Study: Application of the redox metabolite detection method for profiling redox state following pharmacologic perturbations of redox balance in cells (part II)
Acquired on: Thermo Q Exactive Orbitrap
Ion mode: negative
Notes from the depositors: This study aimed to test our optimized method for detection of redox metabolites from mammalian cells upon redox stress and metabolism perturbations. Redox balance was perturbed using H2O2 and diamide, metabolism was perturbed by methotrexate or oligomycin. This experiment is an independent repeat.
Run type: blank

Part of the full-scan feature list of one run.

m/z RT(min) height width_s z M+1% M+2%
107.025 0.08 2.1e5 15 - - -
126.031 0.08 3.9e4 6 - - -
186.934 0.10 1.1e5 137 - - -
115.004 0.10 4.7e4 9 - - -
296.875 0.10 4.4e4 9 - - -
138.039 0.10 4.0e4 6 - - -
121.052 0.10 3.9e4 7 - - -
93.009 0.13 1.7e5 15 - - -
109.942 0.13 1.7e5 22 - - -
146.036 0.13 1.4e5 18 - - -
345.868 0.13 9.7e4 19 - - -
394.861 0.13 6.3e4 9 - - -
272.883 0.13 6.1e4 16 - - -
135.945 0.15 7.3e6 27 1 3 -
125.929 0.15 2.2e5 15 - - -
392.866 0.15 6.6e4 20 - - -
169.016 0.15 5.5e4 10 - - -
138.938 0.15 5.0e4 16 - - -
183.078 0.15 4.4e4 10 - - -
284.863 0.15 3.8e4 4 - - -
343.873 0.17 1.2e5 18 - - -
157.051 0.18 4.9e4 16 - - -
185.118 0.18 4.3e4 42 - - -
347.865 0.18 4.2e4 5 - - -
195.906 0.20 6.3e4 24 - - -
141.031 0.20 5.2e4 19 - - -
294.880 0.20 4.9e4 15 - - -
284.863 0.23 4.2e4 4 - - -
166.054 0.25 1.3e6 10 - - -
94.981 0.28 1.3e6 6 - - -
396.027 0.28 6.4e4 30 - - -
280.236 0.28 4.6e4 6 - - -
292.898 0.30 5.3e4 12 - - -
170.082 0.30 4.2e4 48 - - -
137.025 0.30 4.1e4 21 - - -
152.047 0.30 4.0e4 19 - - -
135.940 0.30 3.8e4 15 - - -
221.155 0.33 5.2e4 15 - - -
146.025 0.33 4.4e4 31 - - -
130.931 0.35 1.8e5 39 - - -
113.061 0.35 4.7e4 28 - - -
201.078 0.35 3.8e4 24 - - -
82.049 0.38 4.1e4 22 - - -
86.000 0.40 4.1e4 21 - - -
91.022 0.43 5.4e5 16 1 5 -
114.936 0.43 1.2e5 97 - - -
154.943 0.43 3.8e4 18 - - -
166.054 0.48 1.4e6 24 - - -
94.981 0.48 1.3e6 12 - - -
81.046 0.48 6.8e5 40 - - -
92.022 0.48 4.1e4 22 - - -
258.921 0.48 3.8e4 24 - - -
91.022 0.53 6.0e5 6 - - -
116.934 0.53 5.6e4 39 - - -
244.906 0.53 5.0e4 25 - - -
105.936 0.53 4.3e4 43 - - -
170.028 0.53 4.0e4 24 - - -
115.076 0.55 4.1e5 15 - - -
123.902 0.55 1.1e5 22 - - -
169.124 0.55 5.0e4 48 - - -
105.960 0.55 4.8e4 40 - - -
154.015 0.55 4.7e4 95 - - -
147.030 0.55 4.7e4 42 - - -
400.869 0.55 4.3e4 6 - - -
394.965 0.55 4.1e4 4 - - -
294.904 0.58 8.5e4 21 - - -
312.011 0.60 8.1e4 37 - - -
156.943 0.60 4.2e4 15 - - -
166.958 0.63 5.3e4 36 - - -
377.984 0.63 4.7e4 12 - - -
137.025 0.63 4.2e4 15 - - -
116.080 0.63 3.9e4 13 - - -
91.022 0.65 5.3e5 7 - - -
334.896 0.65 6.0e4 25 - - -
125.900 0.65 4.0e4 18 - - -
290.029 0.68 4.4e4 30 - - -
220.936 0.70 3.9e4 16 - - -
166.054 0.73 1.3e6 4 - - -
191.108 0.73 4.8e4 34 - - -
113.024 0.73 3.7e4 9 - - -
94.981 0.75 1.4e6 10 - - -
91.022 0.75 5.8e5 24 - - -
224.931 0.75 1.5e5 70 - - -
290.902 0.75 1.2e5 21 - - -
226.926 0.78 6.4e4 29 - - -
180.958 0.80 4.4e4 16 - - -
166.054 0.83 1.3e6 6 - - -
330.895 0.83 6.4e4 142 - - -
173.118 0.83 3.8e4 9 - - -
115.004 0.85 5.0e4 12 - - -
184.938 0.90 2.8e5 167 - - -
133.041 0.90 6.0e4 49 - - -
154.051 0.90 4.5e4 6 - - -
154.943 0.90 3.9e4 18 - - -
135.951 0.92 4.5e4 11 - - -
217.073 0.92 4.3e4 32 - - -
152.072 0.92 3.9e4 36 - - -
199.098 0.95 4.0e4 64 - - -
185.047 0.95 3.8e4 32 - - -
345.868 0.97 1.1e5 10 - - -
392.866 0.97 6.1e4 23 - - -
144.057 0.97 6.0e4 10 - - -
159.031 0.97 5.2e4 36 - - -
394.861 0.97 4.7e4 20 - - -
201.078 0.97 4.6e4 61 - - -
146.072 0.97 4.1e4 7 - - -
214.074 0.97 3.9e4 11 - - -
147.057 0.97 3.8e4 11 - - -
137.941 1.00 3.1e6 50 - - -
125.929 1.00 5.4e5 9 - - -
139.938 1.00 4.3e5 40 - - -
131.036 1.00 3.1e5 41 - - -
122.036 1.00 1.9e5 48 - - -
106.041 1.00 1.8e5 54 - - -
114.934 1.00 1.6e5 58 - - -
107.025 1.00 1.5e5 63 - - -
138.941 1.00 1.3e5 32 - - -
146.000 1.00 1.3e5 38 - - -
136.892 1.00 1.1e5 47 - - -
93.009 1.00 1.0e5 34 - - -
134.036 1.00 8.9e4 43 - - -
169.016 1.00 8.1e4 40 - - -
136.052 1.00 7.8e4 56 - - -
150.067 1.00 7.4e4 13 - - -
130.041 1.00 6.9e4 24 - - -
162.067 1.00 6.2e4 20 - - -
135.020 1.00 6.2e4 53 - - -
145.052 1.00 6.2e4 18 - - -
108.046 1.00 6.2e4 31 - - -
235.870 1.00 6.0e4 5 - - -
132.020 1.00 5.8e4 36 - - -
91.030 1.00 5.8e4 51 - - -
174.067 1.00 5.6e4 44 - - -
187.062 1.00 5.3e4 32 - - -
119.025 1.00 5.0e4 16 - - -
135.940 1.00 4.8e4 12 - - -
176.083 1.00 4.5e4 29 - - -
121.052 1.00 4.3e4 14 - - -
203.094 1.00 4.2e4 18 - - -
152.047 1.00 4.2e4 31 - - -
203.057 1.00 4.1e4 31 - - -
245.104 1.00 4.1e4 6 - - -
204.078 1.00 4.1e4 37 - - -
188.083 1.00 4.1e4 10 - - -
202.062 1.00 4.0e4 10 - - -
229.073 1.00 3.8e4 17 - - -
316.890 1.02 1.5e5 39 1 23 -
343.873 1.02 1.1e5 30 - - -
116.929 1.04 3.6e6 34 - - -
134.895 1.04 4.5e5 29 - - -
117.929 1.04 3.7e5 62 - - -
216.854 1.04 3.3e5 14 - - -
83.025 1.04 2.0e5 38 - - -
183.031 1.04 1.7e5 58 - - -
107.036 1.04 1.7e5 50 - - -
138.911 1.04 1.6e5 58 - - -
94.005 1.04 1.6e5 42 - - -
86.000 1.04 1.5e5 87 - - -
294.831 1.04 1.4e5 6 - - -
118.927 1.04 1.2e5 45 - - -
141.021 1.04 1.2e5 64 - - -
141.938 1.04 1.1e5 39 - - -
136.942 1.04 7.9e4 49 - - -
166.016 1.04 7.8e4 90 - - -
126.929 1.04 7.4e4 12 - - -
284.863 1.04 6.9e4 10 - - -
161.914 1.04 6.1e4 23 - - -
99.926 1.04 5.8e4 48 - - -
189.078 1.04 5.4e4 29 - - -
175.063 1.04 5.3e4 26 - - -
158.072 1.04 5.3e4 19 - - -
162.031 1.04 4.9e4 22 - - -
92.025 1.04 4.8e4 49 - - -
143.036 1.04 4.5e4 41 - - -
315.894 1.04 4.3e4 6 - - -
238.913 1.04 4.2e4 24 - - -
111.056 1.04 4.2e4 16 - - -
177.067 1.04 4.1e4 10 - - -
294.880 1.04 3.8e4 12 - - -
194.057 1.04 3.8e4 10 - - -
231.089 1.04 3.8e4 5 - - -
108.020 1.04 3.8e4 25 - - -
156.921 1.07 5.1e4 58 - - -
126.945 1.07 4.8e4 28 - - -
201.906 1.07 3.9e4 33 - - -
107.050 1.07 3.8e4 38 - - -
194.906 1.11 5.1e5 105 - - -
272.883 1.11 9.1e4 27 - - -
158.036 1.11 6.5e4 30 - - -
97.041 1.11 4.7e4 52 - - -
178.062 1.14 6.1e4 34 - - -
121.004 1.14 5.4e4 50 - - -
144.020 1.14 4.0e4 15 - - -
115.076 1.18 4.0e5 65 1 7 -
165.935 1.18 5.6e4 11 - - -
135.895 1.18 4.7e4 26 - - -
120.020 1.18 4.3e4 25 - - -
256.847 1.18 4.0e4 10 - - -
81.046 1.22 6.8e5 21 - - -
119.025 1.22 4.0e4 11 - - -
